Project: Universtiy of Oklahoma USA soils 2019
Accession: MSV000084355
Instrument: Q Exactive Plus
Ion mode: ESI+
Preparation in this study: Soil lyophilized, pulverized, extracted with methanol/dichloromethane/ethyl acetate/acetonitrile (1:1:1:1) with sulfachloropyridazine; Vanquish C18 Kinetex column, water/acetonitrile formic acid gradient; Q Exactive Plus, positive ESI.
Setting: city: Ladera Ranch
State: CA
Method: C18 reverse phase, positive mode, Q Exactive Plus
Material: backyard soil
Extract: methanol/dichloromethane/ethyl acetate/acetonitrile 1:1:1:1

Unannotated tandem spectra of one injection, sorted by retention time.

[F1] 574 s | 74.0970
- large [above 30% of base peak]: 74.0969 56.0502
- small [below 10%]: 57.0705 57.0343

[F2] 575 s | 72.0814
- large [above 30% of base peak]: 72.0813 55.0549
- medium [10-30%]: 57.0580
- small [below 10%]: 56.0502 55.0185 54.0345 53.0392

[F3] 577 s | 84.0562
- large [above 30% of base peak]: 84.0563 57.0535 56.0502
- small [below 10%]: 67.0297

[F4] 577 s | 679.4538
- large [above 30% of base peak]: 191.1042
- medium [10-30%]: 679.4589 343.2237 207.0986 161.0936
- small [below 10%]: 480.3504 359.2186 146.1227 133.1245 107.0860 95.0855 84.9641

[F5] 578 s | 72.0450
- large [above 30% of base peak]: 72.0450 57.0580 55.0550
- small [below 10%]: 56.0502 55.0186 54.0345 53.0394

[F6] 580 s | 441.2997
- large [above 30% of base peak]: 441.2975 237.1116 219.1011 149.1322 121.0648
- medium [10-30%]: 177.0909 133.1011 123.1168 121.1012 109.1014 107.0857 95.0859 93.0702 81.0705

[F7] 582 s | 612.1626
- large [above 30% of base peak]: 355.0692 299.0610 225.0426 223.0634 91.0578
- medium [10-30%]: 297.0817 285.0091 283.0299 281.0504 266.9986 227.0219 114.0735 73.0474
- small [below 10%]: 268.9775

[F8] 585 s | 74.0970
- large [above 30% of base peak]: 74.0969 56.0502
- small [below 10%]: 57.0706 57.0342

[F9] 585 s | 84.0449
- large [above 30% of base peak]: 84.0449 57.0535 56.0502
- small [below 10%]: 67.0296

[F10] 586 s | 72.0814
- large [above 30% of base peak]: 72.0813
- medium [10-30%]: 57.0580 55.0550
- small [below 10%]: 70.0657 56.0502 55.0185 54.0346 53.0393

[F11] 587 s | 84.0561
- large [above 30% of base peak]: 84.0562 57.0535 56.0502
- small [below 10%]: 67.0548 67.0297

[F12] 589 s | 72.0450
- large [above 30% of base peak]: 72.0449 57.0580 55.0549
- medium [10-30%]: 55.0185
- small [below 10%]: 70.0658 56.0502 54.0345 53.0392

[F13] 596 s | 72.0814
- large [above 30% of base peak]: 72.0813
- medium [10-30%]: 57.0580 55.0549
- small [below 10%]: 70.0657 56.0501 55.0186 54.0345 53.0393

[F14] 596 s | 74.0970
- large [above 30% of base peak]: 74.0969 56.0502
- small [below 10%]: 57.0705 57.0341

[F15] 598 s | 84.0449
- large [above 30% of base peak]: 84.0448 57.0535 56.0502
- small [below 10%]: 67.0547 67.0296

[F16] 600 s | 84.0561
- large [above 30% of base peak]: 84.0563 57.0536 56.0502
- small [below 10%]: 67.0549 67.0298

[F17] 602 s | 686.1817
- large [above 30% of base peak]: 355.0691 299.0610 285.0091 225.0425 223.0633 91.0577 73.0474
- medium [10-30%]: 429.0874 371.1005 283.0298 268.9779 266.9980 227.0216 114.0734

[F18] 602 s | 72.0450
- large [above 30% of base peak]: 72.0449 57.0580 55.0549
- medium [10-30%]: 55.0185
- small [below 10%]: 70.0656 56.0502 54.0345 53.0393

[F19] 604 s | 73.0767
- large [above 30% of base peak]: 73.0765 56.0502
- small [below 10%]: 58.0614

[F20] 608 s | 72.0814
- large [above 30% of base peak]: 72.0813
- medium [10-30%]: 57.0580 55.0549
- small [below 10%]: 70.0657 56.0502 55.0186 54.0345 53.0393

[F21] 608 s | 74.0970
- large [above 30% of base peak]: 74.0970 56.0502
- small [below 10%]: 57.0706 57.0342

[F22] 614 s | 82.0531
- large [above 30% of base peak]: 82.0530 55.0379 54.0346
- medium [10-30%]: 67.0423 67.0297
- small [below 10%]: 80.0500 65.0391 56.0501

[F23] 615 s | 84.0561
- large [above 30% of base peak]: 84.0562 57.0535 56.0502
- small [below 10%]: 67.0546 67.0297 55.0551

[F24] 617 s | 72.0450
- large [above 30% of base peak]: 72.0449 57.0580 55.0549
- medium [10-30%]: 55.0186
- small [below 10%]: 70.0657 56.0502 54.0345 53.0393

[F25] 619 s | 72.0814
- large [above 30% of base peak]: 72.0813
- medium [10-30%]: 57.0580 55.0550
- small [below 10%]: 70.0657 56.0502 55.0185 54.0345 53.0393

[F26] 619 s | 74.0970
- large [above 30% of base peak]: 74.0969 56.0502
- small [below 10%]: 57.0706 57.0342

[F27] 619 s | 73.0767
- large [above 30% of base peak]: 73.0766 56.0502
- small [below 10%]: 58.0613

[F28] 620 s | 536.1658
- large [above 30% of base peak]: 299.0611 167.0553 91.0578
- medium [10-30%]: 415.0364 344.9760 283.0301 281.0507 266.9988 225.0427 149.0448 114.0734 73.0474
- small [below 10%]: 503.1081 359.0285

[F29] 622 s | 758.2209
- large [above 30% of base peak]: 299.0611 225.0425 167.0554 91.0577 73.0473
- medium [10-30%]: 503.1079 429.0884 415.0349 359.0273 355.0691 344.9759 239.0949 149.0448 114.0735

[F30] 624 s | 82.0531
- large [above 30% of base peak]: 82.0531 55.0379 54.0346
- medium [10-30%]: 67.0423
- small [below 10%]: 80.0500 67.0297 65.0393 56.0503

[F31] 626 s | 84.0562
- large [above 30% of base peak]: 84.0562 57.0536 56.0502
- small [below 10%]: 69.0579 67.0548 67.0297

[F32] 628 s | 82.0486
- large [above 30% of base peak]: 82.0485 55.0379 54.0346
- medium [10-30%]: 67.0423
- small [below 10%]: 80.0499 70.9423 67.0297 65.0393 56.0502

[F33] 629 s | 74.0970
- large [above 30% of base peak]: 74.0970 56.0502
- small [below 10%]: 57.0705 57.0343

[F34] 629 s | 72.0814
- large [above 30% of base peak]: 72.0813
- medium [10-30%]: 57.0580 55.0550
- small [below 10%]: 70.0658 56.0502 55.0186 54.0346 53.0393

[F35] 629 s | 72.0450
- large [above 30% of base peak]: 72.0450 57.0580 55.0550
- medium [10-30%]: 55.0186
- small [below 10%]: 70.0657 56.0503 54.0346 53.0393

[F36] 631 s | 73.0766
- large [above 30% of base peak]: 73.0766 56.0502
- small [below 10%]: 71.1816 58.0614 55.0549 51.0562

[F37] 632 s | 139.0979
- large [above 30% of base peak]: 139.0978 122.0714 97.0766
- medium [10-30%]: 98.0718 98.0479 80.0501 69.0454 56.0503
- small [below 10%]: 121.0758 112.0871 96.0560 95.0609 70.0659 57.0455

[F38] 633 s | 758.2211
- large [above 30% of base peak]: 359.0278 299.0611 225.0427 167.0554 114.0736 91.0578 73.0474
- medium [10-30%]: 429.0883 415.0359 355.0692 344.9756 281.0498 239.0947 149.0448

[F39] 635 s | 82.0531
- large [above 30% of base peak]: 55.0379 54.0346
- medium [10-30%]: 82.0531 67.0423 67.0297
- small [below 10%]: 80.0500 65.0392 56.0502

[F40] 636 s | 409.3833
- large [above 30% of base peak]: 409.3865 191.1793 149.1324 137.1321 123.1168 121.1015 109.1014 107.0859 95.0859 81.0704 69.0705
- medium [10-30%]: 217.1955 93.0701 67.0546

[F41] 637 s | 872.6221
- large [above 30% of base peak]: 872.6193
- medium [10-30%]: 700.4736 594.2800 588.3494 534.2584 476.2279 316.1546 288.1596 270.1481 242.1536
- small [below 10%]: 533.2528 362.1604 298.1436 244.1688

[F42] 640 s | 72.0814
- large [above 30% of base peak]: 72.0813
- medium [10-30%]: 55.0550
- small [below 10%]: 70.0657 57.0580 56.0502 55.0186 53.0393

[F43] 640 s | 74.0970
- large [above 30% of base peak]: 74.0970 56.0502
- small [below 10%]: 57.0705 57.0343

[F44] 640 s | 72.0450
- large [above 30% of base peak]: 72.0450 57.0580 55.0550
- medium [10-30%]: 55.0186
- small [below 10%]: 70.0657 56.0502 54.0346 53.0393

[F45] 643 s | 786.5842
- large [above 30% of base peak]: 786.5828 562.3315
- medium [10-30%]: 674.4587 450.2117
- small [below 10%]: 544.3257 432.1961 429.9071 366.0475 328.3744 146.0045 145.9241 80.8953

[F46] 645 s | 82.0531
- large [above 30% of base peak]: 82.0531 55.0379 54.0346
- medium [10-30%]: 67.0423 67.0297
- small [below 10%]: 80.0500 71.0233 65.0392 56.0502

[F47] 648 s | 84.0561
- large [above 30% of base peak]: 84.0562 57.0535 56.0502
- small [below 10%]: 69.0580 67.0549 67.0297

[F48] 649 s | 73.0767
- large [above 30% of base peak]: 73.0766 56.0502
- small [below 10%]: 68.4390 59.3269 58.0613

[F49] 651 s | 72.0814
- large [above 30% of base peak]: 72.0814
- medium [10-30%]: 57.0580 55.0550
- small [below 10%]: 70.0656 56.0502 55.0186 54.0345 53.0393

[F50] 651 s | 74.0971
- large [above 30% of base peak]: 74.0970 56.0502
- small [below 10%]: 57.0706 57.0342

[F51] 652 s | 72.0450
- large [above 30% of base peak]: 72.0449 57.0580 55.0550
- medium [10-30%]: 55.0186
- small [below 10%]: 70.0657 56.0502 54.0346 53.0392

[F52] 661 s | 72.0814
- large [above 30% of base peak]: 72.0813
- medium [10-30%]: 57.0580 55.0549
- small [below 10%]: 70.0657 56.0502 55.0186 54.0345 53.0393

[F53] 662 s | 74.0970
- large [above 30% of base peak]: 74.0969 56.0502
- small [below 10%]: 57.0705 57.0342

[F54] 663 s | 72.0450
- large [above 30% of base peak]: 72.0450 57.0580 55.0550
- medium [10-30%]: 55.0186
- small [below 10%]: 70.0657 56.0502 54.0345 53.0393

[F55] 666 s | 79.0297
- large [above 30% of base peak]: 52.0189
- medium [10-30%]: 79.0296
- small [below 10%]: 71.0644 71.0611 66.0343 63.9985

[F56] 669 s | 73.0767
- large [above 30% of base peak]: 73.0765 56.0502
- small [below 10%]: 70.9255 58.0613 55.0549 51.9902

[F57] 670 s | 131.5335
- large [above 30% of base peak]: 86.0968
- small [below 10%]: 105.0451 95.0706 85.0764 74.0968 72.0815 69.9318 69.0704 60.0141 57.0707

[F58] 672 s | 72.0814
- large [above 30% of base peak]: 72.0813
- medium [10-30%]: 57.0580 55.0549
- small [below 10%]: 70.0658 56.0502 55.0186 54.0346 53.0392

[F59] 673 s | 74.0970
- large [above 30% of base peak]: 74.0969 56.0502
- small [below 10%]: 57.0706 57.0342

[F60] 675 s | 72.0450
- large [above 30% of base peak]: 72.0449 57.0580 55.0550
- medium [10-30%]: 55.0186
- small [below 10%]: 70.0657 56.0502 53.0392
